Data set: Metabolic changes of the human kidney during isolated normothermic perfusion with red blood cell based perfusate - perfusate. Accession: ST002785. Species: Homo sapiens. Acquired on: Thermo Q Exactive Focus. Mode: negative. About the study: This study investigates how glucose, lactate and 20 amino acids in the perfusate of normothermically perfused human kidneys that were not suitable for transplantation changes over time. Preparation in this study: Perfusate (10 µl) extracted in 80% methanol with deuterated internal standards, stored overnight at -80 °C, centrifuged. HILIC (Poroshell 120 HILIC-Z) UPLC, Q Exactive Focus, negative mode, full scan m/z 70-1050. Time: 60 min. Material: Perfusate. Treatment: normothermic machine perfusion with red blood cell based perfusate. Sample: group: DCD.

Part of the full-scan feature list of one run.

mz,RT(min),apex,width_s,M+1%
399.129,8.79,5.0e4,10,-
201.113,8.82,1.8e5,22,11
125.900,8.83,4.0e4,9,-
245.139,8.84,4.7e4,24,-
235.072,8.86,3.7e4,16,-
177.096,8.91,5.3e4,19,-
310.114,8.93,1.1e5,13,-
287.081,8.93,9.0e4,84,-
254.981,8.95,6.7e4,10,-
125.900,8.95,3.4e4,7,-
308.098,8.97,1.1e5,11,-
227.960,8.97,6.0e4,12,-
154.965,8.99,2.4e5,11,-
150.039,9.05,4.9e4,21,-
149.047,9.05,3.5e4,12,-
328.106,9.06,3.8e4,24,-
330.122,9.07,4.5e4,13,-
306.086,9.10,3.7e4,23,-
243.135,9.10,6.7e4,48,-
306.130,9.10,4.2e4,42,-
140.986,9.11,8.9e4,49,-
339.093,9.11,6.6e4,23,-
140.986,9.18,9.2e4,6,-
834.886,9.22,3.5e4,31,-
326.087,9.24,5.4e4,11,-
214.021,9.24,4.4e4,65,-
833.883,9.25,1.3e5,34,-
402.088,9.25,8.3e4,22,-
399.114,9.25,3.6e4,26,-
209.041,9.27,3.6e4,28,-
119.001,9.27,3.5e4,7,-
141.066,9.29,4.1e4,17,-
140.986,9.30,1.0e5,6,-
119.000,9.35,4.1e4,36,-
176.983,9.36,6.7e4,138,-
119.069,9.39,3.8e4,5,-
140.986,9.40,9.9e4,6,-
270.034,9.40,4.7e4,13,-
292.115,9.40,9.6e4,30,-
229.119,9.48,2.5e5,39,-
262.069,9.48,8.4e4,17,-
218.103,9.48,3.4e4,41,-
198.074,9.49,8.3e4,20,-
212.059,9.49,3.6e4,7,-
276.054,9.49,3.4e4,16,-
265.044,9.49,5.7e4,14,-
202.048,9.49,4.1e4,18,-
467.152,9.51,6.8e4,18,30
411.092,9.51,3.9e4,11,-
117.075,9.52,1.4e5,20,-
126.003,9.52,5.5e4,14,-
131.037,9.52,5.3e4,14,-
411.108,9.52,3.4e4,9,-
208.985,9.53,2.3e5,13,-
119.070,9.56,3.7e4,6,-
140.986,9.56,9.3e4,7,-
187.097,9.62,3.1e5,11,-
140.986,9.64,8.3e4,3,-
115.059,9.65,8.7e4,16,-
196.059,9.66,8.4e4,14,-
119.947,9.66,3.4e4,51,-
91.003,9.68,4.9e4,53,-
332.083,9.69,2.1e5,98,-
119.001,9.69,4.4e4,3,-
157.976,9.73,4.4e4,95,-
135.030,9.75,1.9e5,9,-
173.957,9.75,3.4e4,56,-
119.001,9.77,3.7e4,2,-
105.019,9.79,3.0e5,21,-
346.992,9.79,2.3e5,16,12
140.986,9.80,7.7e4,13,-
231.023,9.81,2.5e5,27,-
213.012,9.81,5.2e4,24,-
160.061,9.82,7.6e4,95,-
154.947,9.82,4.6e4,78,-
158.989,9.82,3.9e4,56,-
116.035,9.83,6.6e4,70,-
101.981,9.83,4.5e4,30,-
232.979,9.83,7.0e4,84,-
220.971,9.84,6.7e4,81,-
144.975,9.85,3.6e4,28,-
119.001,9.90,3.4e4,6,-
119.070,9.90,4.1e4,4,-
181.009,9.92,7.2e4,71,-
223.020,9.95,1.4e5,41,-
143.021,9.95,1.2e5,96,-
217.003,9.95,9.3e4,51,-
143.991,9.96,4.2e4,35,-
189.997,9.97,5.5e4,18,-
224.096,9.97,6.9e4,124,-
235.973,9.98,1.9e5,62,-
450.084,9.98,5.2e4,37,19
149.045,9.99,1.3e5,34,-
140.986,10.00,5.5e4,3,-
201.025,10.01,8.7e4,49,-
102.056,10.02,6.5e4,15,-
159.077,10.02,5.2e4,3,-
145.098,10.03,1.2e5,146,-
96.986,10.03,4.8e4,13,-
220.007,10.03,3.5e4,20,-
368.081,10.04,1.7e5,108,14
428.102,10.04,1.4e5,98,-
140.986,10.04,6.0e4,4,-
96.986,10.06,5.2e4,2,-
234.975,10.07,3.3e5,63,-
119.069,10.10,4.6e4,10,-
187.072,10.10,1.2e5,35,-
119.001,10.11,3.8e4,15,-
217.029,10.12,1.1e5,25,-
225.061,10.12,3.8e4,22,-
236.971,10.12,1.3e5,59,-
96.986,10.13,4.7e4,19,-
278.981,10.15,4.3e4,16,-
326.109,10.15,3.6e4,28,-
123.988,10.16,6.9e4,137,-
180.059,10.19,8.6e4,22,-
122.032,10.20,3.7e4,8,-
119.000,10.21,4.6e4,25,-
171.066,10.27,1.8e5,37,-
154.965,10.30,2.1e5,14,-
287.081,10.31,1.2e5,28,-
308.060,10.37,5.1e4,58,-
201.113,10.37,4.8e4,26,-
267.109,10.37,5.3e4,11,-
105.019,10.38,3.1e5,31,-
304.078,10.38,6.5e4,124,-
375.126,10.39,1.0e5,14,-
122.032,10.39,4.4e4,6,-
170.043,10.39,2.0e5,13,-
143.071,10.39,8.8e4,135,-
370.060,10.39,7.6e4,69,-
298.114,10.39,7.0e4,21,-
364.019,10.39,5.3e4,10,-
184.028,10.40,7.9e4,13,-
158.045,10.41,1.4e5,45,-
130.051,10.41,8.2e4,18,-
144.030,10.41,5.7e4,42,-
160.081,10.42,3.5e4,16,-
203.028,10.42,2.0e5,14,-
264.087,10.42,7.3e4,13,-
308.098,10.42,4.8e4,24,-
116.921,10.42,3.7e4,14,-
247.989,10.43,3.0e5,85,-
370.077,10.43,1.8e5,13,17
132.923,10.44,6.6e4,16,-
200.054,10.45,6.8e4,16,-
158.046,10.46,1.3e5,2,-
187.965,10.46,9.2e4,14,-
259.091,10.46,4.8e4,10,-
208.934,10.46,3.4e4,74,-
130.022,10.47,3.9e4,29,-
214.039,10.48,4.0e4,13,-
122.032,10.48,4.5e4,9,-
158.046,10.49,1.3e5,4,-
194.038,10.49,9.3e4,21,-
186.077,10.51,1.1e5,53,-
304.052,10.51,8.6e4,14,-
119.070,10.51,4.3e4,9,-
157.050,10.51,1.5e5,98,8
292.016,10.51,5.0e4,13,-
615.174,10.51,4.4e4,48,31
224.023,10.51,4.1e4,12,-
119.053,10.52,8.6e4,15,-
231.087,10.52,5.7e4,35,-
173.093,10.52,4.1e4,32,-
405.136,10.52,3.8e4,14,-
158.046,10.54,1.1e5,3,-
145.050,10.55,4.3e4,77,-
215.039,10.57,5.6e4,9,-
212.066,10.58,4.9e4,6,-
119.070,10.58,3.5e4,3,-
217.108,10.58,2.8e5,27,13
173.072,10.58,4.8e4,196,-
152.044,10.59,4.9e4,11,-
417.148,10.60,6.4e4,12,-
248.059,10.60,5.4e4,12,-
182.068,10.60,3.4e4,20,-
96.986,10.61,4.3e4,19,-
289.995,10.64,3.6e4,9,-
143.035,10.67,7.9e4,23,-
261.134,10.67,3.5e4,20,-
119.000,10.68,4.5e4,3,-
250.104,10.68,3.5e4,11,-
143.915,10.69,4.5e4,41,-
122.032,10.69,4.4e4,6,-
152.986,10.69,4.1e4,17,-
151.026,10.70,2.0e5,125,-
230.039,10.70,1.7e5,10,-
119.070,10.70,3.8e4,5,-
555.153,10.70,7.5e4,48,-
338.117,10.71,3.1e5,10,17
166.022,10.71,2.9e5,42,-
203.056,10.71,1.3e5,12,-
382.107,10.71,1.2e5,10,18
201.076,10.71,4.0e4,20,-
98.972,10.72,7.9e4,28,-
142.979,10.72,5.6e4,40,-
188.100,10.73,4.4e4,12,-
158.046,10.73,1.2e5,16,-
191.056,10.73,1.1e5,30,-
173.045,10.73,8.1e4,22,-
272.086,10.73,3.6e4,9,-
215.092,10.74,4.7e4,26,-
331.063,10.75,1.0e5,10,-
319.026,10.75,7.3e4,8,-
313.112,10.75,6.8e4,7,-
159.029,10.75,5.8e4,17,-
272.062,10.75,5.5e4,46,-
122.032,10.75,5.3e4,5,-
233.103,10.75,4.4e4,16,-
159.077,10.75,4.2e4,2,-
290.036,10.75,3.7e4,9,-
167.043,10.75,8.7e4,12,-
291.131,10.75,4.6e4,7,-
96.986,10.76,4.1e4,15,-
144.030,10.76,3.9e4,2,-
208.057,10.77,9.0e4,8,-
404.104,10.77,6.2e4,43,-
105.038,10.77,5.0e4,16,-
203.092,10.77,4.0e4,14,-
74.025,10.77,3.0e5,13,-
235.953,10.77,1.2e5,37,-
227.064,10.77,9.0e4,13,-
189.040,10.77,8.2e4,17,-
189.076,10.77,7.2e4,11,-
113.035,10.77,4.9e4,18,-
114.019,10.77,4.1e4,30,-
237.949,10.77,4.1e4,19,-
267.011,10.77,3.8e4,5,-
292.114,10.78,6.0e4,7,-
263.113,10.78,5.1e4,12,-
355.088,10.78,3.9e4,10,-
217.071,10.78,3.8e4,19,-
247.039,10.79,9.3e4,5,-
218.067,10.79,9.2e4,5,-
200.997,10.79,7.5e4,6,-
281.027,10.79,6.1e4,5,-
187.024,10.79,5.5e4,23,-
234.044,10.79,5.3e4,4,-
190.018,10.79,5.2e4,11,-
184.061,10.79,5.0e4,5,-
161.913,10.79,4.9e4,5,-
144.030,10.79,4.1e4,3,-
182.986,10.79,3.7e4,6,-
219.087,10.79,3.7e4,11,-
265.067,10.79,3.7e4,3,-
139.016,10.79,2.4e5,15,-
287.081,10.79,1.9e5,32,-
195.905,10.79,1.9e5,40,-
202.072,10.79,1.8e5,6,-
205.035,10.79,1.7e5,8,-
160.025,10.79,1.1e5,5,-
240.000,10.79,1.1e5,5,-
244.987,10.79,8.6e4,8,-
284.919,10.79,7.2e4,9,-
161.009,10.79,6.6e4,10,-
192.911,10.79,5.7e4,41,-
172.967,10.79,5.4e4,6,-
202.012,10.79,5.2e4,4,-
258.062,10.79,3.6e4,13,-
259.057,10.80,5.3e4,6,-
112.040,10.80,3.7e4,13,-
222.947,10.80,3.7e4,4,-
232.046,10.80,2.9e5,12,9
165.040,10.80,2.5e5,16,-
138.970,10.80,1.9e5,6,-
238.941,10.80,1.8e5,4,-
202.035,10.80,5.7e4,7,-
146.059,10.80,5.7e4,17,-
204.051,10.80,5.0e4,5,-
196.902,10.80,4.4e4,30,-
202.945,10.80,3.6e4,40,-
125.900,10.80,3.4e4,5,-
315.041,10.81,2.6e5,11,12
461.077,10.81,2.5e5,6,19
175.024,10.81,1.4e5,9,-
432.147,10.81,1.4e5,12,18
182.996,10.81,1.3e5,16,-
551.090,10.81,1.2e5,5,21
274.824,10.81,8.9e4,5,-
272.826,10.81,8.1e4,6,-
460.080,10.81,6.6e4,6,-
140.986,10.81,5.3e4,41,-
190.035,10.81,5.2e4,4,-
243.062,10.81,5.0e4,5,-
299.024,10.81,4.9e4,5,-
245.971,10.81,4.5e4,4,-
195.992,10.81,4.0e4,5,-
191.019,10.82,1.4e5,17,-
168.981,10.82,8.4e4,15,-
183.004,10.82,3.9e4,19,-
195.915,10.82,3.7e4,4,-
122.032,10.82,3.4e4,4,-
272.892,10.82,6.4e4,6,-
207.014,10.82,5.3e4,7,-
228.876,10.82,3.7e4,9,-
140.986,10.83,4.4e4,2,-
497.127,10.83,4.3e4,6,-
132.049,10.83,3.6e4,15,-
453.101,10.84,8.0e4,6,-
391.120,10.84,6.3e4,13,-
276.988,10.84,3.5e4,6,-
112.937,10.85,2.7e5,13,-
119.070,10.85,3.9e4,6,-
531.011,10.86,4.9e4,11,-
533.009,10.86,4.7e4,8,-
269.066,10.87,4.8e4,54,-
401.129,10.87,4.7e4,18,-
145.077,10.87,3.8e4,13,-
561.147,10.87,1.1e5,9,23
360.110,10.87,7.3e4,18,-
644.188,10.88,1.8e5,23,-
471.048,10.88,1.5e5,9,-
724.201,10.88,1.5e5,9,-
722.201,10.88,1.3e5,9,-
716.215,10.88,9.0e4,9,34
385.095,10.88,7.9e4,15,-
220.119,10.88,6.4e4,8,-
560.151,10.88,3.7e4,6,-
487.061,10.88,3.5e4,7,-
123.027,10.88,6.2e4,79,-
405.101,10.89,1.3e5,12,-
158.009,10.89,4.2e4,13,-
122.032,10.89,3.9e4,7,-
715.212,10.90,2.9e5,11,-
355.995,10.90,1.8e5,11,-
96.960,10.92,2.3e5,2,-
173.072,10.92,4.5e4,5,-
493.072,10.92,3.7e4,9,-
635.085,10.92,1.6e5,12,-
725.203,10.93,5.7e4,7,-
706.110,10.94,2.2e5,10,-
439.106,10.94,1.4e5,20,-
698.005,10.94,7.5e4,8,-
119.069,10.94,5.0e4,12,-
369.982,10.94,1.8e5,13,-
329.989,10.94,4.0e4,5,-
105.019,10.95,1.5e5,2,-
159.077,10.95,1.5e5,17,-
140.986,10.95,4.3e4,8,-
302.005,10.95,3.5e4,11,-
708.111,10.95,3.4e4,10,56
379.085,10.95,7.1e4,19,-
697.007,10.96,1.4e5,8,-
636.084,10.96,9.9e4,11,41
132.030,10.97,1.6e5,25,-
316.540,10.97,7.7e4,8,-
370.979,10.97,6.2e4,12,-
645.190,10.97,6.1e4,17,-
368.984,10.97,1.6e5,13,-
174.994,10.97,1.6e5,8,-
696.009,10.97,1.5e5,9,-
707.109,10.97,1.1e5,10,-
695.010,10.97,6.9e4,9,-
96.957,10.97,5.1e4,3,-
173.499,10.98,2.5e5,11,-
705.111,10.98,1.7e5,10,-
634.087,10.98,1.3e5,11,-
174.497,10.98,1.2e5,8,-
194.927,10.98,6.6e4,4,-
196.885,10.98,5.7e4,4,-
699.004,10.98,4.4e4,6,-
293.018,10.98,3.7e4,5,-
105.019,10.98,1.5e5,1,-
344.005,10.98,9.9e4,11,-
175.994,10.98,5.0e4,9,-
317.039,10.99,7.8e4,9,-
164.513,11.00,2.3e5,1,-
98.966,11.00,3.8e4,4,-
115.040,11.00,2.1e5,33,-
133.014,11.01,3.1e5,11,-
156.087,11.01,1.7e5,10,-
174.040,11.01,1.5e5,14,-
433.131,11.01,5.8e4,7,-
140.986,11.01,5.1e4,9,-
102.056,11.01,3.9e4,9,-
239.094,11.01,3.8e4,13,-
173.081,11.01,2.3e5,32,-
188.056,11.01,1.3e5,12,-
159.095,11.01,8.1e4,6,-
138.074,11.01,5.3e4,7,-
505.100,11.01,5.2e4,6,47
405.027,11.01,4.8e4,5,-
179.072,11.01,4.1e4,7,-
119.070,11.02,4.4e4,5,-
155.078,11.02,1.7e5,11,-
105.019,11.03,1.6e5,16,-
444.176,11.03,1.2e5,9,-
139.080,11.03,1.0e5,15,-
112.098,11.03,7.7e4,10,-
317.538,11.03,6.1e4,4,-
353.996,11.04,1.7e5,15,-
202.035,11.04,7.2e4,12,-
392.009,11.04,1.9e5,20,16
661.061,11.04,7.5e4,6,-
662.060,11.04,7.4e4,5,-
190.035,11.04,6.3e4,8,-
393.662,11.04,5.5e4,8,-
445.967,11.04,5.4e4,9,-
288.083,11.04,4.7e4,40,-
